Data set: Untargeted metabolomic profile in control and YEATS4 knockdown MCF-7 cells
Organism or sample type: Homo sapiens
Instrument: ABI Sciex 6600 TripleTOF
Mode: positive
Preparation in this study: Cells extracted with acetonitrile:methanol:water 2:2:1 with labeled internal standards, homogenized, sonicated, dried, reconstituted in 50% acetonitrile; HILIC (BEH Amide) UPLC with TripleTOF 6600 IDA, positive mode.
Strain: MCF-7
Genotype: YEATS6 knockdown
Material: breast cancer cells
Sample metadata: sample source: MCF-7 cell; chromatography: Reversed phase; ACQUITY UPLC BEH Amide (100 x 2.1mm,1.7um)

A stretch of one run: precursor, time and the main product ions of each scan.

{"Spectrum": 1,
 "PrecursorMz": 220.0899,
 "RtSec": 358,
 "productMz": [84.047, 130.059, 102.060, 56.051, 157.077, 70.064, 83.055, 87.910, 90.059, 95.959, 107.972, 110.063, 114.060, 128.069, 129.074, 147.964, 161.093, 166.902],
 "relInt": [999, 268, 161, 107, 107, 54, 54, 54, 54, 54, 54, 54, 54, 54, 54, 54, 54, 54]}

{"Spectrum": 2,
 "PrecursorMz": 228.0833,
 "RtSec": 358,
 "productMz": [84.047, 125.046, 43.016, 95.086, 95.920, 114.988, 127.962, 152.067, 174.049, 174.842, 180.035, 185.103, 43.912, 44.049, 48.978, 51.893, 143.001, 143.989],
 "relInt": [999, 999, 500, 500, 500, 500, 500, 500, 500, 500, 500, 500, 428, 428, 428, 428, 428, 428]}

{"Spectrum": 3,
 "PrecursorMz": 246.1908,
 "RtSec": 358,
 "productMz": [84.083, 72.080, 70.068, 130.088, 129.104, 55.053, 88.042, 147.117, 58.947, 67.047, 98.103, 100.046, 102.941, 110.078, 110.887, 123.998, 125.008, 127.076],
 "relInt": [999, 834, 681, 681, 409, 272, 272, 272, 136, 136, 136, 136, 136, 136, 136, 136, 136, 136]}

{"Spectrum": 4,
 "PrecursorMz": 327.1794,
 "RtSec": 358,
 "productMz": [98.987, 70.067, 116.073, 155.087, 197.058, 127.095, 167.039, 172.067, 173.099, 179.031, 212.116, 274.100, 41.040, 43.009, 72.086, 74.966, 80.979, 84.080],
 "relInt": [999, 770, 356, 356, 214, 142, 142, 142, 142, 142, 142, 142, 71, 71, 71, 71, 71, 71]}

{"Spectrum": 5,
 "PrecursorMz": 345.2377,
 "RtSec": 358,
 "productMz": [191.046, 232.148, 177.032, 215.129, 70.068, 98.986, 116.079, 143.127, 158.100, 172.112, 175.132, 197.110, 226.087, 230.105, 345.239, 72.088, 79.938, 83.062],
 "relInt": [999, 999, 799, 799, 599, 599, 400, 400, 400, 400, 400, 400, 400, 400, 400, 200, 200, 200]}

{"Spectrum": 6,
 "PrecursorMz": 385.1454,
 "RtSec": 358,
 "productMz": [136.065, 134.032, 88.024, 97.030, 250.083, 99.043, 119.038, 116.074, 232.075, 70.069, 112.092, 114.059, 186.064, 191.045, 270.170, 288.176, 326.179],
 "relInt": [999, 933, 206, 42, 38, 26, 26, 19, 19, 13, 13, 13, 13, 13, 13, 13, 13]}

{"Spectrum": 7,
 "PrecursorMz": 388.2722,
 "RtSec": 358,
 "productMz": [129.106, 84.082, 134.030, 136.069, 111.045, 101.062, 88.022, 90.021, 57.071, 70.068, 86.100, 197.169, 255.151, 41.069, 71.091, 79.909, 81.918, 87.060],
 "relInt": [999, 830, 661, 502, 394, 315, 236, 236, 157, 157, 157, 157, 157, 79, 79, 79, 79, 79]}

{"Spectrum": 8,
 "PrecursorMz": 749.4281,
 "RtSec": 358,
 "productMz": [749.419, 179.163, 460.445, 747.108, 49.073, 63.957, 86.022, 111.047, 120.140, 129.058, 194.898, 233.114, 269.926, 272.151, 285.221, 288.787, 314.707, 347.298],
 "relInt": [999, 73, 73, 73, 36, 36, 36, 36, 36, 36, 36, 36, 36, 36, 36, 36, 36, 36]}

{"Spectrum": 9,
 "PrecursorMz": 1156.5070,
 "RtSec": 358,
 "productMz": [1156.508, 749.411, 40.045, 42.968, 69.011, 93.032, 162.002, 191.052, 207.016, 216.180, 282.321, 298.990, 342.305, 343.867, 356.854, 379.188, 399.853, 521.076],
 "relInt": [999, 169, 27, 27, 27, 27, 27, 27, 27, 27, 27, 27, 27, 27, 27, 27, 27, 27]}

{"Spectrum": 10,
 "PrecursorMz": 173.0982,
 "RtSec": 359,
 "productMz": [70.069, 82.067, 84.046, 56.038, 67.058, 68.052, 83.060, 95.066, 97.082, 98.061, 98.987, 100.080, 110.008, 116.083, 125.091, 127.037, 130.148, 165.052],
 "relInt": [999, 599, 599, 200, 200, 200, 200, 200, 200, 200, 200, 200, 200, 200, 200, 200, 200, 200]}

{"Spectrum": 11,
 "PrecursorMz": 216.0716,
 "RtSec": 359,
 "productMz": [44.050, 98.987, 62.064, 60.056, 70.071, 57.034, 80.115, 85.864, 86.064, 108.049, 124.076, 147.008, 170.095, 198.092, 134.109, 135.062, 136.180, 138.953],
 "relInt": [999, 142, 85, 57, 57, 28, 28, 28, 28, 28, 28, 28, 28, 28, 24, 24, 24, 24]}

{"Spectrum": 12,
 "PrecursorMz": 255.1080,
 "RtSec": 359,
 "productMz": [123.059, 106.034, 69.034, 57.033, 71.017, 78.035, 80.051, 43.019, 61.031, 85.032, 55.022, 73.029, 98.982, 115.047],
 "relInt": [999, 48, 40, 34, 27, 27, 27, 20, 20, 20, 14, 14, 14, 14]}

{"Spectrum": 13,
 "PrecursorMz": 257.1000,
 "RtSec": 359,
 "productMz": [85.077, 125.003, 103.089, 44.051, 123.059, 42.036, 62.063, 86.066, 98.987, 166.036, 181.037, 183.057, 57.034, 68.053, 70.074, 80.050, 85.905, 97.026],
 "relInt": [999, 539, 193, 76, 76, 45, 30, 30, 30, 30, 30, 30, 15, 15, 15, 15, 15, 15]}

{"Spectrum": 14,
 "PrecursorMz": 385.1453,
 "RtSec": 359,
 "productMz": [136.065, 134.032, 88.024, 97.034, 250.083, 70.064, 85.080, 99.052, 112.089, 115.091, 217.024, 239.988, 242.176, 270.177, 288.186],
 "relInt": [999, 590, 145, 25, 25, 20, 15, 10, 10, 10, 10, 10, 10, 10, 10]}

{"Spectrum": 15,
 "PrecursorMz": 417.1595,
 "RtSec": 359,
 "productMz": [134.030, 136.065, 70.063, 88.022, 129.061, 239.122, 245.074, 342.118, 417.156, 55.927, 82.937, 85.978, 102.070, 123.030, 128.164, 141.041, 181.228, 182.077],
 "relInt": [999, 623, 219, 219, 219, 219, 219, 219, 219, 110, 110, 110, 110, 110, 110, 110, 110, 110]}

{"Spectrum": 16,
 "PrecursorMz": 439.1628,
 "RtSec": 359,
 "productMz": [282.049, 132.051, 158.864, 170.062, 186.173, 188.038, 204.064, 239.966, 267.043, 268.823, 295.023, 324.129, 330.155, 334.028, 342.103, 390.022, 422.272, 280.254],
 "relInt": [999, 500, 500, 500, 500, 500, 500, 500, 500, 500, 500, 500, 500, 500, 500, 500, 500, 428]}

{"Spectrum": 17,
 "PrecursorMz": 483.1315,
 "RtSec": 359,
 "productMz": [483.133, 439.159, 191.050, 60.943, 63.980, 147.074, 199.118, 200.094, 213.835, 258.116, 260.737, 271.014, 313.957, 336.993, 337.393, 400.024, 405.151, 423.087],
 "relInt": [999, 339, 226, 113, 113, 113, 113, 113, 113, 113, 113, 113, 113, 113, 113, 113, 113, 113]}

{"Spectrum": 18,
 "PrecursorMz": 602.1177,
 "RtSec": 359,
 "productMz": [428.062, 136.065, 524.099, 232.092, 348.092, 407.238, 521.156, 530.140, 542.114, 159.959, 166.021, 177.032, 191.045, 207.036, 253.023, 261.028, 265.996, 277.758],
 "relInt": [999, 719, 293, 196, 196, 196, 196, 196, 196, 98, 98, 98, 98, 98, 98, 98, 98, 98]}

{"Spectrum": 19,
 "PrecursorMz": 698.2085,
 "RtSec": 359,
 "productMz": [552.127, 698.202, 530.149, 84.047, 359.103, 360.116, 362.092, 446.250, 504.310, 513.163, 543.136, 602.355, 162.959, 190.231, 197.062, 200.031, 223.000, 232.090],
 "relInt": [999, 944, 859, 286, 286, 286, 286, 286, 286, 286, 286, 286, 143, 143, 143, 143, 143, 143]}

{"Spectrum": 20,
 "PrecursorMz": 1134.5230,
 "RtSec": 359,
 "productMz": [1134.523, 530.123, 552.134, 698.395, 101.927, 125.942, 210.969, 218.773, 297.704, 327.805, 386.083, 465.410, 504.307, 617.843, 620.722, 625.784, 642.477, 642.798],
 "relInt": [999, 164, 164, 164, 82, 82, 82, 82, 82, 82, 82, 82, 82, 82, 82, 82, 82, 82]}

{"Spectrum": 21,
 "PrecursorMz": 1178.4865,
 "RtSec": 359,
 "productMz": [1178.491, 1134.533, 604.913, 1117.551, 88.936, 129.005, 154.194, 187.818, 201.173, 260.803, 272.966, 273.879, 466.742, 471.850, 508.963, 536.182, 568.417, 572.899],
 "relInt": [999, 291, 146, 146, 73, 73, 73, 73, 73, 73, 73, 73, 73, 73, 73, 73, 73, 73]}

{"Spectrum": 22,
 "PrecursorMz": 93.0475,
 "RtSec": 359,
 "productMz": [66.036, 93.050, 49.043, 58.916, 43.927, 45.913, 46.069, 47.026, 50.961, 55.041, 56.009, 57.030, 58.024, 61.944, 64.066, 65.035, 68.014, 69.092],
 "relInt": [999, 999, 500, 500, 428, 428, 428, 428, 428, 428, 428, 428, 428, 428, 428, 428, 428, 428]}

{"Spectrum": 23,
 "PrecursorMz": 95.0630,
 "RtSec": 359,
 "productMz": [68.050, 54.036, 41.040, 95.062, 52.077, 67.041, 44.032, 52.997, 55.054, 58.930, 62.050, 63.031, 66.002, 67.913, 70.938, 72.065, 73.016, 77.030],
 "relInt": [999, 749, 500, 500, 250, 250, 214, 214, 214, 214, 214, 214, 214, 214, 214, 214, 214, 214]}

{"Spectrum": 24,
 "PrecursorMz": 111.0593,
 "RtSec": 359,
 "productMz": [82.054, 81.048, 83.062, 56.051, 54.035, 55.043, 84.065, 111.057, 57.055, 67.038, 94.054, 40.028, 42.035, 43.032, 50.063, 70.050, 74.064, 95.060],
 "relInt": [999, 338, 312, 79, 65, 49, 49, 49, 37, 37, 24, 12, 12, 12, 12, 12, 12, 12]}

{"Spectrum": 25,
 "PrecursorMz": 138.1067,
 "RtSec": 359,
 "productMz": [95.067, 42.036, 54.036, 82.059, 51.017, 65.045, 68.050, 69.042, 81.053, 83.064, 92.052, 93.062, 94.044, 109.073, 110.067, 43.021, 46.063, 58.929],
 "relInt": [999, 500, 500, 500, 250, 250, 250, 250, 250, 250, 250, 250, 250, 250, 250, 214, 214, 214]}

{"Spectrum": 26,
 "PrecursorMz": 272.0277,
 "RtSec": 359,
 "productMz": [178.995, 181.997, 168.015, 70.069, 75.049, 78.984, 84.047, 95.067, 114.048, 119.964, 123.062, 136.827, 150.981, 152.069, 153.083, 166.005, 172.990, 175.018],
 "relInt": [999, 999, 666, 333, 333, 333, 333, 333, 333, 333, 333, 333, 333, 333, 333, 333, 333, 333]}

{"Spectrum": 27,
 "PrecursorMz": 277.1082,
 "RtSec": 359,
 "productMz": [99.057, 157.045, 71.063, 74.061, 76.024, 116.018, 146.081, 150.019, 207.809, 43.066, 80.056, 82.034, 84.028, 96.045, 102.056, 108.051, 110.073, 112.026],
 "relInt": [999, 177, 118, 118, 118, 118, 118, 118, 118, 59, 59, 59, 59, 59, 59, 59, 59, 59]}

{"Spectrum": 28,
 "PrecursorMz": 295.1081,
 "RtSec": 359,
 "productMz": [56.052, 88.024, 99.054, 134.034, 145.070, 40.959, 85.074, 95.086, 101.010, 107.931, 110.063, 121.043, 142.046, 148.020, 149.026, 160.048, 160.961, 165.016],
 "relInt": [999, 666, 666, 666, 666, 333, 333, 333, 333, 333, 333, 333, 333, 333, 333, 333, 333, 333]}

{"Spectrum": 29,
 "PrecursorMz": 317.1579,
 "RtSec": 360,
 "productMz": [70.065, 127.091, 147.086, 155.085, 185.026, 71.065, 81.116, 119.088, 124.011, 130.055, 141.105, 152.040, 160.046, 169.055, 173.035, 181.992, 184.098, 196.107],
 "relInt": [999, 786, 629, 629, 471, 157, 157, 157, 157, 157, 157, 157, 157, 157, 157, 157, 157, 157]}

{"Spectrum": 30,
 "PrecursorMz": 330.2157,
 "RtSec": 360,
 "productMz": [70.069, 116.077, 142.093, 184.085, 188.057, 198.088, 227.115, 229.168, 235.125, 243.142, 271.137, 58.069, 84.082, 97.100, 98.989, 110.082, 124.076, 130.053],
 "relInt": [999, 500, 500, 500, 500, 500, 500, 500, 500, 500, 500, 250, 250, 250, 250, 250, 250, 250]}
